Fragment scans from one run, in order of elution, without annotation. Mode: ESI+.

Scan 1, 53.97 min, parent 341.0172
267.1486 / 24.56
281.2698 / 45.18
285.2670 / 37.77
296.2707 / 24.75
299.2261 / 46.74
322.2487 / 26.78
323.1898 / 100.00
324.1841 / 21.64
325.0031 / 91.65
325.9742 / 96.36

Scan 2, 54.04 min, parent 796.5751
183.9881 / 53.42
412.2245 / 5.18
505.2603 / 4.06
655.5509 / 22.49
673.5431 / 10.88
737.5287 / 4.03
753.5286 / 100.00
754.4812 / 2.49
778.6005 / 2.40
796.5698 / 4.42

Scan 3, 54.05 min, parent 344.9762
282.2839 / 19.73
284.2280 / 15.16
285.1472 / 17.76
299.3269 / 27.44
300.2838 / 54.10
303.0540 / 100.00
309.3256 / 19.12
317.2420 / 12.52
327.2978 / 97.07
328.3138 / 17.21

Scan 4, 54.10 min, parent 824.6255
183.9625 / 38.94
627.6091 / 10.00
639.6882 / 22.94
683.7224 / 12.41
761.8259 / 7.14
764.6440 / 9.59
765.5753 / 31.62
766.6139 / 100.00
806.6335 / 34.28
807.7546 / 12.52

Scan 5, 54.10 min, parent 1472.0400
184.0730 / 100.00
290.7217 / 6.50
383.7731 / 6.27
493.4168 / 6.94
801.6040 / 6.28
857.7883 / 5.75
1050.9753 / 6.93
1262.7797 / 8.77
1298.3473 / 16.76
1298.8268 / 10.20

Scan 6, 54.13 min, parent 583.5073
203.1276 / 11.17
269.2097 / 19.78
271.2016 / 8.09
277.2143 / 8.79
279.2451 / 100.00
285.1822 / 11.63
287.2866 / 8.01
491.4832 / 18.24
509.5936 / 10.61
565.5391 / 36.25

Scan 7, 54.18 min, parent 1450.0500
692.5996 / 95.41
706.7827 / 44.56
716.8683 / 100.00
717.5797 / 37.43
718.6808 / 73.97
725.8080 / 34.03
731.8983 / 37.26
733.5642 / 87.16
734.6018 / 48.05
758.6345 / 76.37

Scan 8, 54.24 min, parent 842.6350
184.0719 / 14.64
655.7463 / 8.03
656.6279 / 8.02
657.6288 / 100.00
701.6085 / 15.67
782.6334 / 6.71
783.5999 / 27.15
784.7345 / 22.81
799.8110 / 3.23
824.7778 / 22.44

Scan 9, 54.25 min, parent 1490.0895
706.6577 / 35.69
731.8091 / 13.33
732.7755 / 68.90
746.6727 / 11.87
756.6985 / 17.07
758.6543 / 100.00
759.7432 / 25.76
784.6586 / 46.83
941.7117 / 39.06
942.8212 / 42.46

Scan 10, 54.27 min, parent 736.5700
124.9998 / 3.03
184.0732 / 100.00
185.0768 / 24.04
186.0775 / 10.11

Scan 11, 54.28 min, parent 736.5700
184.0307 / 100.00
185.0408 / 29.39
186.0106 / 10.51

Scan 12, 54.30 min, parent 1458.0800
692.7271 / 100.00
706.7312 / 7.91
716.7948 / 34.55
722.6117 / 8.58
736.6357 / 12.23
742.7484 / 9.21
756.5807 / 8.40
766.7173 / 68.21
780.7162 / 11.33
875.8136 / 7.69

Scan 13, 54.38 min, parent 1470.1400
734.6527 / 60.84
735.6345 / 100.00
736.5928 / 58.45
737.2865 / 2.92
748.6377 / 8.28
749.6637 / 14.78
750.6290 / 8.59
918.6764 / 7.37
919.6775 / 4.67
1411.1586 / 6.02

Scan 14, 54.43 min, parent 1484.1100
718.6335 / 66.70
734.6384 / 55.13
735.6244 / 25.24
736.6648 / 14.90
748.6284 / 53.37
749.6267 / 40.70
750.7617 / 100.00
766.6415 / 50.20
768.6968 / 27.10
1425.0966 / 17.30

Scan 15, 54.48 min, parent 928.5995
370.3860 / 13.71
479.5086 / 14.42
734.5833 / 39.30
744.7793 / 20.26
745.6648 / 13.13
746.5901 / 18.77
799.0052 / 19.67
847.7784 / 14.52
868.9083 / 21.65
910.7311 / 100.00

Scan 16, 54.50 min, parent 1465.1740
713.7350 / 2.49
731.6660 / 58.94
734.6167 / 72.90
745.7336 / 3.41
748.6899 / 7.99
917.6815 / 100.00

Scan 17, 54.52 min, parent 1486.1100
718.7205 / 94.38
732.7355 / 26.83
734.7496 / 26.90
735.6967 / 37.38
736.6636 / 25.10
750.7177 / 49.17
751.6465 / 100.00
752.6900 / 34.50
768.7096 / 80.22
1119.2788 / 58.54

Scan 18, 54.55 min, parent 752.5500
364.2679 / 66.65
365.2866 / 100.00
366.2949 / 47.63
387.3715 / 21.77
388.3102 / 41.94
389.3012 / 32.81
390.3065 / 55.81
391.3104 / 88.18
392.3032 / 57.47
734.6241 / 66.02

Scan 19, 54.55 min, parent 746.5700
184.0509 / 100.00
386.2573 / 4.73
481.3181 / 2.69
605.5287 / 12.89
623.5651 / 4.87
686.5237 / 2.78
687.5754 / 4.92
703.4976 / 69.87
704.2041 / 2.54
728.5581 / 2.28

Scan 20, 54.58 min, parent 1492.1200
574.6027 / 4.67
698.5174 / 7.05
734.6112 / 72.80
748.6416 / 12.67
756.5631 / 20.52
757.5934 / 37.48
758.6106 / 100.00
772.6001 / 11.38
941.6813 / 7.04
1433.0986 / 5.51

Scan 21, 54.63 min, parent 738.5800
124.9997 / 3.94
184.0731 / 100.00
185.0767 / 46.29
186.0775 / 47.61
187.0808 / 11.68
188.0817 / 2.17

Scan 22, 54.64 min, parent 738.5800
183.9838 / 100.00
185.0000 / 59.13
186.0009 / 59.08
186.9758 / 14.81
187.9926 / 2.95
679.5140 / 10.41

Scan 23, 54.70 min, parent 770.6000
183.9957 / 100.00
184.9981 / 26.90
185.9834 / 9.70
627.6508 / 3.07
628.6646 / 3.33
629.5789 / 31.57
647.6191 / 4.26
711.5181 / 11.39
727.5055 / 26.81

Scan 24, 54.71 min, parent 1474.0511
682.5889 / 47.92
736.7075 / 67.77
737.7115 / 100.00
738.6931 / 60.79
739.7525 / 28.03
740.6802 / 67.19
741.7344 / 85.25
742.8365 / 28.30
1108.3428 / 31.49
1416.1476 / 44.85

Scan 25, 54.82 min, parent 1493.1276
734.6134 / 92.92
735.6062 / 8.49
748.6274 / 16.06
758.6335 / 8.48
759.6355 / 13.71
760.5988 / 100.00
774.6260 / 14.47
917.6500 / 5.01
943.6750 / 6.26
1435.1252 / 7.09

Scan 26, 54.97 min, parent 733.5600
184.0290 / 100.00
184.9933 / 12.78
292.3250 / 4.15
495.4444 / 2.21
609.5566 / 3.58
690.6091 / 3.67
715.6508 / 3.73

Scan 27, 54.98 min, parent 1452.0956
717.6429 / 8.55
718.6586 / 100.00
732.7076 / 11.68
734.6370 / 58.40
735.7103 / 6.08
736.6294 / 2.89
748.6996 / 10.80
901.7991 / 4.07
917.7036 / 9.63
1393.2765 / 2.99

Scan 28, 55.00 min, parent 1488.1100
571.6646 / 7.43
720.5802 / 8.23
753.7710 / 7.22
754.7272 / 59.42
756.7605 / 61.43
757.6895 / 21.74
770.7863 / 7.21
1121.1091 / 100.00
1122.1294 / 34.52
1212.8821 / 8.09

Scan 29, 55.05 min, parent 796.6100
184.0693 / 100.00
185.0546 / 19.07
186.0230 / 6.40
653.7888 / 3.96
654.7302 / 3.60
655.6359 / 19.15
737.6387 / 3.36
753.6080 / 7.81

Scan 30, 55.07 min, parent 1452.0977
718.5753 / 21.73
719.7019 / 38.04
720.5887 / 76.86
734.6061 / 100.00
735.5968 / 27.37
736.6902 / 12.29
748.6394 / 9.62
749.6541 / 6.43
917.7902 / 7.26
1395.2875 / 8.06

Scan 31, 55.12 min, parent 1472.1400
124.9997 / 4.26
184.0730 / 100.00
185.0768 / 21.57
186.0775 / 11.86
736.5744 / 2.30

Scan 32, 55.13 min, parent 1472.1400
734.6243 / 25.98
735.6461 / 71.48
736.6825 / 100.00
737.6646 / 71.04
738.6609 / 27.44
749.6790 / 12.67
750.6700 / 18.76
751.7065 / 13.26
919.7997 / 6.81
1413.1957 / 6.38

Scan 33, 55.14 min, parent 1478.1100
718.6427 / 11.71
734.6165 / 48.10
743.6206 / 5.10
744.6559 / 100.00
748.6758 / 13.49
758.6742 / 13.53
760.6973 / 9.58
917.7354 / 8.21
927.7352 / 4.63
1419.2709 / 6.16

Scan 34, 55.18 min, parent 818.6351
183.9960 / 10.59
633.6755 / 6.63
677.6053 / 68.90
678.3639 / 2.19
758.8022 / 3.47
759.6512 / 8.12
760.6395 / 100.00
761.3553 / 4.32
800.7120 / 4.13

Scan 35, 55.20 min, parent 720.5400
184.0471 / 19.41
551.5996 / 26.54
577.6420 / 9.80
578.6332 / 13.92
579.6202 / 100.00

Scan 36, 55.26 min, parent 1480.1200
719.7245 / 14.66
720.6626 / 37.16
734.6204 / 61.96
735.6425 / 35.42
736.7252 / 15.88
744.6963 / 42.53
745.6660 / 59.08
746.6685 / 100.00
760.6001 / 57.08
1421.3877 / 15.60

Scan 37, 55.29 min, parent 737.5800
124.9997 / 2.89
184.0730 / 100.00
185.0767 / 34.47
186.0774 / 27.76
187.0808 / 3.77

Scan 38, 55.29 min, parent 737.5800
184.0271 / 100.00
185.0273 / 42.55
186.0162 / 33.64
187.0263 / 4.90

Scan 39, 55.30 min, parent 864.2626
281.0284 / 13.79
355.0547 / 100.00
371.0455 / 20.79
429.0958 / 25.02
445.1450 / 26.83
503.1423 / 29.35
577.1580 / 17.74
782.6921 / 15.48
815.1924 / 89.26
829.2860 / 36.57

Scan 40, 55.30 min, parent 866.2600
355.0485 / 40.94
356.0663 / 22.07
357.0867 / 31.08
371.1532 / 9.92
447.2116 / 11.81
504.1635 / 10.65
505.1269 / 16.61
579.2397 / 13.13
817.0874 / 100.00
831.2333 / 31.93

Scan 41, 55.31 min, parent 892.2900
281.0331 / 15.83
341.0075 / 12.38
355.1057 / 100.00
371.0982 / 21.57
429.1830 / 21.13
445.1436 / 24.61
503.1093 / 25.02
577.0809 / 15.03
815.2502 / 46.97
829.2396 / 23.12

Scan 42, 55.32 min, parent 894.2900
355.0695 / 100.00
356.0382 / 64.94
357.0758 / 77.20
371.0799 / 25.63
429.1222 / 24.17
447.0667 / 27.91
505.1446 / 34.84
579.1369 / 23.54
817.2189 / 88.04
831.3278 / 36.79

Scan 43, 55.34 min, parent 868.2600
355.0567 / 22.61
356.1327 / 14.39
357.0914 / 52.29
358.1424 / 18.51
432.1907 / 12.16
447.2612 / 9.75
505.1791 / 12.11
581.1461 / 11.04
819.1132 / 100.00
833.3756 / 25.76

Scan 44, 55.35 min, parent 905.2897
293.0369 / 22.14
635.4238 / 36.50
734.7701 / 21.14
845.6057 / 83.74
847.6757 / 22.58
860.6934 / 40.09
868.9718 / 23.75
886.7955 / 24.27
887.7229 / 100.00
888.8492 / 33.79

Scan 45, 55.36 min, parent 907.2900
282.1434 / 26.90
341.1543 / 39.58
342.1766 / 26.81
429.1065 / 55.47
430.1210 / 100.00
504.4222 / 29.00
832.8711 / 36.38
861.5588 / 60.50
862.6611 / 36.99
889.9028 / 77.15

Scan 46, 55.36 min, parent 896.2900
355.1027 / 46.48
356.1165 / 46.17
357.1246 / 98.49
358.1521 / 40.89
359.2093 / 21.48
430.2253 / 26.20
505.1946 / 25.44
819.1896 / 100.00
833.3799 / 41.38
878.6487 / 17.30

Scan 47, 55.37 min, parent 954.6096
370.1016 / 28.17
371.0916 / 18.13
536.3958 / 19.58
608.8406 / 17.69
698.7959 / 21.40
756.5757 / 19.13
760.7540 / 19.68
894.7302 / 22.92
895.7452 / 19.07
936.8185 / 100.00

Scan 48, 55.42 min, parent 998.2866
281.0732 / 20.98
341.0987 / 8.81
355.0397 / 25.59
371.1396 / 34.45
429.1075 / 44.75
445.1295 / 10.74
503.1708 / 46.58
519.2420 / 5.83
961.9238 / 7.58
963.2728 / 100.00

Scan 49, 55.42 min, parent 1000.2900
281.0526 / 15.86
355.0219 / 15.17
357.1086 / 13.13
429.2130 / 17.71
430.1608 / 14.33
431.1536 / 15.03
504.1745 / 15.09
505.2382 / 9.35
963.9655 / 16.69
965.2872 / 100.00

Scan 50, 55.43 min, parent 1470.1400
734.6444 / 64.16
735.6208 / 100.00
736.6227 / 60.99
748.6086 / 7.75
749.6139 / 16.09
750.7089 / 10.53
917.6904 / 2.60
918.7045 / 7.89
919.7238 / 4.30
1411.1830 / 7.03

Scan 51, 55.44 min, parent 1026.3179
266.9912 / 12.81
281.0813 / 42.85
340.9504 / 32.69
355.0551 / 58.11
371.1148 / 38.31
429.0892 / 100.00
445.2080 / 34.42
503.0867 / 92.92
519.1183 / 13.11
963.2739 / 38.40

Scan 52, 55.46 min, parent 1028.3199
281.0248 / 61.52
341.0641 / 49.44
343.0820 / 46.46
355.0959 / 59.18
429.1221 / 95.07
430.1133 / 55.96
431.1490 / 97.56
504.1138 / 77.34
505.0824 / 100.00
965.3068 / 87.45

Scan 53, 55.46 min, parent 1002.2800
281.1873 / 12.88
283.0748 / 15.20
357.2449 / 14.07
373.2708 / 15.11
431.2896 / 19.34
503.5703 / 16.16
504.2790 / 11.13
505.3081 / 17.44
506.2792 / 14.53
967.1934 / 100.00

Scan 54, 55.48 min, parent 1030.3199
267.0777 / 42.07
283.1227 / 42.97
355.1316 / 57.18
357.1590 / 48.07
429.1102 / 70.02
431.2316 / 100.00
504.2755 / 49.54
505.2253 / 93.60
506.0833 / 41.55
967.3352 / 50.68

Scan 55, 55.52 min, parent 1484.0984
734.8428 / 52.25
749.0494 / 24.76
749.7695 / 100.00
750.7267 / 48.12
760.6469 / 36.69
763.7266 / 33.89
764.7168 / 35.91
906.9193 / 17.91
1227.8506 / 24.91
1342.0812 / 18.13

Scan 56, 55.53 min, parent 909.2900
283.2188 / 100.00
430.1777 / 25.63
431.1730 / 34.33
649.6952 / 89.36
725.7031 / 21.96
849.5537 / 71.39
850.6116 / 31.45
851.5947 / 21.07
890.9712 / 47.39
891.9896 / 61.67

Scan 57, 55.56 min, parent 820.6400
183.9997 / 91.41
635.6820 / 4.57
651.6575 / 34.03
677.5770 / 4.27
678.7050 / 8.09
679.6305 / 100.00
760.6462 / 4.13
761.6173 / 11.67
762.6714 / 32.91
802.6472 / 10.10

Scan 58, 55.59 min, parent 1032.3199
283.0185 / 44.90
357.0917 / 73.73
358.0175 / 33.84
431.1960 / 76.32
432.0947 / 79.69
433.2087 / 79.74
505.1733 / 40.36
506.1331 / 79.44
507.2218 / 65.58
969.3107 / 100.00

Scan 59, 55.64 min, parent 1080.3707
472.3683 / 23.77
734.7803 / 24.21
798.6154 / 20.41
838.8271 / 19.70
906.8344 / 35.01
990.8369 / 17.05
1018.7424 / 23.30
1046.0912 / 32.52
1064.0148 / 100.00
1064.9240 / 28.81

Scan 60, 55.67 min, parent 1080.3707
422.2022 / 64.02
537.7057 / 41.95
735.7198 / 78.66
744.5161 / 59.63
812.7557 / 43.79
999.7037 / 47.33
1016.7848 / 55.38
1062.3461 / 81.26
1063.2092 / 100.00
1063.9775 / 48.11

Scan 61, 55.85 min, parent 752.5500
363.3306 / 15.80
364.2989 / 17.37
365.2893 / 22.39
366.3049 / 11.32
388.3204 / 16.92
390.3195 / 55.71
391.2939 / 11.56
392.3185 / 8.49
611.6118 / 100.00
734.6180 / 20.91

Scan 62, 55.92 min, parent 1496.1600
734.6821 / 60.45
735.6276 / 97.17
736.6152 / 47.78
748.6765 / 9.75
749.6632 / 16.81
760.6870 / 59.86
761.6289 / 100.00
762.6187 / 57.57
775.6407 / 15.66
1437.2659 / 9.95

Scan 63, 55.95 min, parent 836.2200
184.0037 / 100.00
355.1055 / 11.72
371.0877 / 17.57
373.1487 / 15.33
429.1669 / 11.42
431.0736 / 15.97
445.1415 / 16.38
446.1361 / 12.00
447.1227 / 22.47
651.6847 / 24.00

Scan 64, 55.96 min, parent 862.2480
184.0382 / 100.00
281.1239 / 11.91
341.1059 / 20.23
355.1445 / 24.29
371.1001 / 51.32
429.2103 / 32.64
445.2288 / 40.45
519.1129 / 9.76
677.6438 / 16.98
844.7838 / 20.19

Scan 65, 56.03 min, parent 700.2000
207.0119 / 6.27
237.0221 / 100.00
311.0591 / 17.04
337.2757 / 4.97
355.0457 / 7.00
364.2055 / 20.08
385.0770 / 7.10
429.0753 / 3.74
682.7794 / 7.39

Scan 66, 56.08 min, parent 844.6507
184.0028 / 21.33
588.3951 / 3.85
657.6576 / 2.67
659.6824 / 64.01
660.8907 / 3.82
703.6108 / 100.00
784.8307 / 6.82
785.6503 / 16.20
786.7360 / 14.90
826.6251 / 24.27

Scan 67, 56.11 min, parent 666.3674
184.0731 / 6.70
223.0517 / 5.75
271.2054 / 7.70
279.1142 / 9.64
335.1768 / 9.19
433.1537 / 7.75
453.1223 / 10.05
509.1843 / 43.97
565.2478 / 10.42
621.3095 / 100.00

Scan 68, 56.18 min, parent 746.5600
184.0184 / 14.23
577.5977 / 4.79
603.6113 / 9.05
604.6694 / 14.95
605.5856 / 100.00
606.3708 / 3.74
703.5415 / 5.71

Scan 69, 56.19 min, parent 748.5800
184.0417 / 100.00
266.2946 / 2.14
364.2766 / 70.65
365.0766 / 2.30
385.2937 / 28.05
607.5916 / 9.12
649.5728 / 2.19
650.5664 / 5.56
705.5331 / 13.64
730.5773 / 12.10

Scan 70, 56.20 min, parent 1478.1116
718.6234 / 60.35
719.8563 / 34.13
734.6849 / 83.79
735.7825 / 22.90
744.6116 / 100.00
745.7064 / 82.71
748.7017 / 21.57
761.6974 / 26.34
917.6561 / 28.03
1461.0437 / 23.03

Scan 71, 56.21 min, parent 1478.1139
718.7268 / 33.76
719.5862 / 5.98
732.8121 / 4.62
734.5995 / 31.93
744.6541 / 100.00
748.7102 / 4.40
758.7120 / 14.36
760.6033 / 24.08
774.7178 / 4.97
1459.9678 / 4.50

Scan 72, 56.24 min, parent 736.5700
124.9997 / 3.02
184.0729 / 100.00
185.0766 / 24.93
186.0773 / 10.05

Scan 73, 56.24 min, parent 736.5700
184.0179 / 100.00
185.0375 / 31.30
186.0192 / 11.58

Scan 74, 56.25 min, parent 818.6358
184.0680 / 14.03
633.7040 / 12.00
676.6136 / 2.19
677.6721 / 24.00
759.8140 / 4.90
760.6779 / 100.00
761.6140 / 2.56
775.5702 / 6.63
800.7330 / 4.45

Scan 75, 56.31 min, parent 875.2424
183.9882 / 39.97
292.0732 / 25.00
690.9020 / 23.32
692.4979 / 21.25
814.6340 / 50.93
815.5786 / 62.35
816.6279 / 42.68
829.5519 / 21.02
856.7144 / 51.71
857.7787 / 100.00

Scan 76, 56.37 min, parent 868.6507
184.0894 / 8.37
564.2389 / 8.65
683.6655 / 71.19
772.0731 / 7.46
783.7732 / 19.54
808.9937 / 12.23
809.9028 / 18.04
810.7778 / 100.00
850.7858 / 33.86
851.5262 / 8.46

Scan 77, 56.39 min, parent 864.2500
183.9763 / 53.71
355.1637 / 20.19
371.0909 / 19.86
373.0673 / 19.18
429.1767 / 14.51
679.8809 / 15.88
782.7451 / 100.00
805.6150 / 15.64
815.2876 / 17.46
846.7458 / 19.30

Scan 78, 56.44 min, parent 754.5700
146.9816 / 51.22
184.0731 / 15.88
364.2621 / 13.78
365.2645 / 19.42
389.3044 / 52.10
390.3083 / 100.00
391.3112 / 80.42
549.4854 / 20.98
571.4682 / 56.88
695.4500 / 27.00

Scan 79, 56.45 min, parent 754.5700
364.3033 / 77.83
365.2943 / 100.00
366.2898 / 51.17
389.3373 / 22.60
390.3254 / 51.22
391.3180 / 38.53
571.5339 / 5.65
613.6086 / 40.01
695.5531 / 37.33
736.6395 / 37.52

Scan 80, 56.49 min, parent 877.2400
300.0348 / 52.83
478.3758 / 62.11
479.4120 / 30.81
504.3663 / 100.00
505.3878 / 40.50
560.3605 / 42.90
816.5533 / 51.37
817.6481 / 54.54
858.7543 / 69.73
859.7314 / 99.76

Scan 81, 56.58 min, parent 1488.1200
571.3691 / 32.93
728.6421 / 32.76
746.7180 / 45.87
752.7670 / 34.23
754.7015 / 100.00
756.7046 / 65.58
757.8347 / 38.96
782.4977 / 72.80
911.7727 / 30.08
1488.1414 / 45.75

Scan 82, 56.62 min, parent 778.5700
385.2913 / 19.48
386.3000 / 33.79
387.3129 / 23.02
389.3374 / 25.98
390.2983 / 67.58
392.3088 / 76.17
393.3059 / 100.00
394.2748 / 50.49
637.6183 / 26.93
760.6328 / 50.63

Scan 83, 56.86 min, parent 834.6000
183.9954 / 57.47
371.0598 / 4.15
649.5831 / 12.33
650.5626 / 12.84
651.5559 / 12.13
773.6134 / 9.34
774.5743 / 100.00
775.5480 / 68.60
776.5848 / 32.08
816.6917 / 3.78

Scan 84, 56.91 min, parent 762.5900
184.0580 / 100.00
185.0194 / 24.46
185.9993 / 10.10

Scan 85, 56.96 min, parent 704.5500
339.3107 / 15.10
340.3325 / 29.91
341.3015 / 18.08
364.3097 / 67.04
365.2715 / 100.00
366.2624 / 57.57
390.3051 / 10.47
391.3032 / 18.15
392.2994 / 12.28
686.6100 / 42.75

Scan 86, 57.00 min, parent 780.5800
104.1069 / 10.01
146.9817 / 16.33
184.0730 / 100.00
292.2989 / 4.86
293.3031 / 5.75
389.3049 / 20.26
390.3082 / 36.21
391.3113 / 23.06
575.5005 / 7.65
597.4835 / 16.78

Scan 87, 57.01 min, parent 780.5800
389.3790 / 16.55
390.3390 / 85.01
391.3307 / 100.00
392.3077 / 41.28
393.3118 / 4.91
394.3197 / 4.33
639.6545 / 25.02
721.4780 / 14.21
761.6930 / 4.04
762.6749 / 26.32

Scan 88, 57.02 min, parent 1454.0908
718.8270 / 55.13
719.7212 / 55.96
720.5575 / 37.96
732.7175 / 21.79
734.7330 / 100.00
735.7363 / 54.15
736.6006 / 45.83
749.5680 / 29.42
750.7216 / 36.06
1064.7911 / 17.86

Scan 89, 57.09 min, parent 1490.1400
524.6249 / 16.96
573.6038 / 12.57
697.6111 / 14.64
732.9368 / 18.70
748.7490 / 10.79
756.6030 / 100.00
758.6564 / 32.40
788.6935 / 46.85
969.9044 / 10.66
1234.1792 / 17.27

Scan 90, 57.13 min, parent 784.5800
184.0228 / 100.00
185.0303 / 4.18
599.5647 / 6.79
600.6116 / 15.25
601.5701 / 8.04
643.6415 / 20.30
723.7809 / 10.88
724.6283 / 98.29
725.5958 / 65.33
766.7789 / 4.57

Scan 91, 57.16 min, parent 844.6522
184.1016 / 18.29
605.6600 / 9.56
659.6581 / 100.00
682.7328 / 21.74
703.5990 / 23.11
784.6573 / 14.32
785.4813 / 13.20
786.6912 / 65.38
801.5876 / 8.15
826.7515 / 29.66

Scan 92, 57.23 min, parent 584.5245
97.9882 / 35.59
100.1121 / 81.07
109.8840 / 51.17
182.1656 / 41.73
184.0724 / 100.00
402.7153 / 45.67
445.6911 / 42.81
580.5450 / 52.25

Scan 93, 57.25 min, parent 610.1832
149.0450 / 26.37
221.0844 / 37.99
239.0950 / 17.72
266.9992 / 9.93
281.0515 / 21.83
285.0098 / 50.05
299.0620 / 26.42
355.0700 / 100.00
400.9851 / 18.49
415.0371 / 10.22

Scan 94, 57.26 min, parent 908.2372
104.1069 / 26.20
149.0449 / 28.20
184.0732 / 27.08
281.0509 / 39.43
285.0095 / 100.00
299.0620 / 42.02
305.9806 / 63.82
341.0176 / 32.64
355.0694 / 57.37
359.0278 / 46.02

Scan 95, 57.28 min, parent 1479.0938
718.6624 / 75.98
719.6232 / 72.22
720.6256 / 27.51
746.6583 / 35.35
748.8659 / 18.74
756.6359 / 44.70
760.7051 / 58.20
761.6713 / 100.00
762.6847 / 55.42
1421.2367 / 28.39

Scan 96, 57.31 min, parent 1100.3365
341.0644 / 31.79
355.1432 / 100.00
356.1224 / 49.58
370.9752 / 32.54
429.1542 / 51.22
430.1622 / 34.06
445.1295 / 25.07
503.1599 / 48.58
504.1799 / 25.81
1038.3961 / 50.49

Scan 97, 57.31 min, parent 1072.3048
281.0942 / 19.09
355.1825 / 30.15
356.1015 / 15.30
429.1010 / 22.68
430.2010 / 15.72
503.1610 / 21.52
504.1507 / 18.97
1036.6705 / 11.95
1037.7855 / 26.17
1038.4359 / 100.00

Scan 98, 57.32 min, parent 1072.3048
266.9510 / 5.85
281.0253 / 13.22
341.0592 / 12.16
355.0093 / 36.72
371.1057 / 11.17
429.0711 / 31.62
445.0604 / 9.45
503.0877 / 21.83
577.0505 / 10.35
1037.1580 / 100.00

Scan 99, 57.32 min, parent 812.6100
184.0130 / 100.00
184.9707 / 10.54
627.6055 / 16.38
752.6156 / 3.11

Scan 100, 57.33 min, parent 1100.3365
281.0121 / 37.04
340.9993 / 30.00
355.0544 / 100.00
371.1221 / 29.91
429.0886 / 71.34
445.1411 / 24.12
503.0390 / 39.40
519.2096 / 10.30
577.1750 / 14.54
1037.1727 / 47.63

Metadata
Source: Mus musculus
Acquired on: LTQ Orbitrap Velos
Study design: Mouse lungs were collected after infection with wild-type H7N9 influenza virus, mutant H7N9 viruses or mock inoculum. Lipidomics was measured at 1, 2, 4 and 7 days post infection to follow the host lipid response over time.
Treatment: mock infection (PBS)
Time: 1 days
Method: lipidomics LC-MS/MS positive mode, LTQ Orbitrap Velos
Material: lung
Title: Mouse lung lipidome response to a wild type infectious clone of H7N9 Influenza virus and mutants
